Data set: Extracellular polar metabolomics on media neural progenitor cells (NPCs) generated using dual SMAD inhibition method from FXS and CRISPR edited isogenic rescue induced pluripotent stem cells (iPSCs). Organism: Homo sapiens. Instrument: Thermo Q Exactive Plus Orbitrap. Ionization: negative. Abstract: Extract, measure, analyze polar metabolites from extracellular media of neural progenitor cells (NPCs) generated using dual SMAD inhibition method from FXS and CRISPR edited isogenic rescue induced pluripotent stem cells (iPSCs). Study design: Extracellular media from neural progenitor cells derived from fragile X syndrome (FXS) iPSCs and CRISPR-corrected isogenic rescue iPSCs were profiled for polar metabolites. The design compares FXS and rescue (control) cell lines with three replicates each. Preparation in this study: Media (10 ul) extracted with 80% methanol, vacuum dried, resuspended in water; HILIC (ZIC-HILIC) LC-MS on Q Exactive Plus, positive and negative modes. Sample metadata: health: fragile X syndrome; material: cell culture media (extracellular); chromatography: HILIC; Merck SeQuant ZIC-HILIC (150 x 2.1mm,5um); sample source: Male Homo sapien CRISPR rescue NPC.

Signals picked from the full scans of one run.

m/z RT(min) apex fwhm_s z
94.979 0.20 8.5e6 7 -
109.039 0.23 4.1e6 7 -
131.035 0.23 2.3e6 10 1
82.028 0.23 1.8e6 13 -
105.045 0.23 1.6e6 10 -
94.979 0.35 8.1e6 7 -
106.040 0.37 1.1e7 7 -
133.051 0.37 9.1e5 9 -
131.034 0.44 1.2e6 13 -
131.034 0.54 8.8e5 27 -
83.024 0.81 3.5e6 19 -
106.040 0.97 1.5e7 22 -
83.024 0.97 4.4e6 13 -
82.028 0.97 1.5e6 29 -
99.019 0.97 8.0e5 14 -
132.056 1.00 3.4e6 33 -
133.051 1.00 9.4e5 9 -
94.979 1.05 8.1e6 16 -
94.979 1.14 8.1e6 7 -
131.034 1.19 9.2e5 19 -
83.024 1.21 3.3e6 7 -
106.040 1.33 1.1e7 6 -
94.979 1.41 8.0e6 10 -
154.946 1.41 1.5e6 95 -
120.056 1.43 1.4e6 55 1
133.051 1.45 1.1e6 30 -
94.979 1.48 8.1e6 4 -
106.040 1.50 1.4e7 6 -
83.024 1.50 4.4e6 16 1
132.056 1.50 3.4e6 7 -
109.039 1.50 3.3e6 26 -
82.028 1.50 1.7e6 23 -
94.979 1.57 7.9e6 7 1
172.957 1.57 3.6e6 32 -
94.979 1.74 8.2e6 13 -
83.024 1.84 3.8e6 10 -
132.056 1.84 3.0e6 14 -
131.034 1.84 1.3e6 42 1
133.051 1.84 9.2e5 19 1
106.040 1.86 1.2e7 7 -
94.979 1.94 7.4e6 16 -
89.023 1.94 2.1e6 49 -
236.096 1.94 2.0e6 7 1
374.245 1.94 1.1e6 9 1
132.056 2.10 2.1e6 6 -
92.024 2.15 9.7e5 10 -
143.107 2.18 1.4e7 9 1
132.056 2.18 2.5e6 13 -
82.028 2.18 1.1e6 25 -
131.035 2.18 9.7e5 9 1
89.023 2.20 1.9e6 19 -
94.979 2.32 7.1e6 23 -
106.040 2.37 1.7e7 12 -
83.024 2.37 3.3e6 25 -
145.051 2.37 2.9e6 20 1
109.039 2.37 2.5e6 23 -
131.035 2.37 2.0e6 9 1
118.040 2.37 1.8e6 13 -
130.040 2.37 1.8e6 19 1
157.051 2.37 1.7e6 19 1
120.056 2.37 1.6e6 16 1
171.067 2.37 1.6e6 20 1
148.051 2.37 1.4e6 20 -
133.051 2.37 1.3e6 20 -
92.024 2.37 1.1e6 13 -
213.963 2.37 1.1e6 11 -
186.078 2.37 1.1e6 19 -
136.051 2.37 1.0e6 20 -
122.035 2.37 8.9e5 20 -
147.067 2.37 8.3e5 20 -
129.055 2.39 2.7e7 9 1
119.906 2.46 1.8e6 7 -
116.906 2.51 1.6e8 17 1
120.900 2.51 5.5e7 17 1
324.798 2.51 3.5e6 8 1
322.801 2.51 1.9e6 8 1
94.924 2.51 1.0e6 16 -
160.896 2.54 5.5e7 16 1
164.890 2.54 1.8e7 16 1
222.897 2.54 3.3e6 18 -
224.894 2.54 3.0e6 18 -
154.946 2.54 1.9e6 13 -
328.792 2.54 1.4e6 8 1
92.927 2.54 1.4e6 16 -
226.891 2.54 1.2e6 17 -
172.957 2.56 4.7e6 16 -
75.007 2.58 1.1e6 14 -
106.040 2.61 1.5e7 19 -
91.029 2.61 2.0e6 14 -
133.051 2.61 1.7e6 8 -
131.034 2.61 1.6e6 11 -
130.040 2.61 1.5e6 17 -
105.045 2.61 1.4e6 21 -
157.051 2.61 1.3e6 28 -
92.024 2.61 1.3e6 17 -
159.067 2.61 1.3e6 16 -
122.035 2.61 1.0e6 17 -
147.067 2.61 9.7e5 20 -
107.024 2.61 9.2e5 17 -
154.946 2.65 1.8e6 17 -
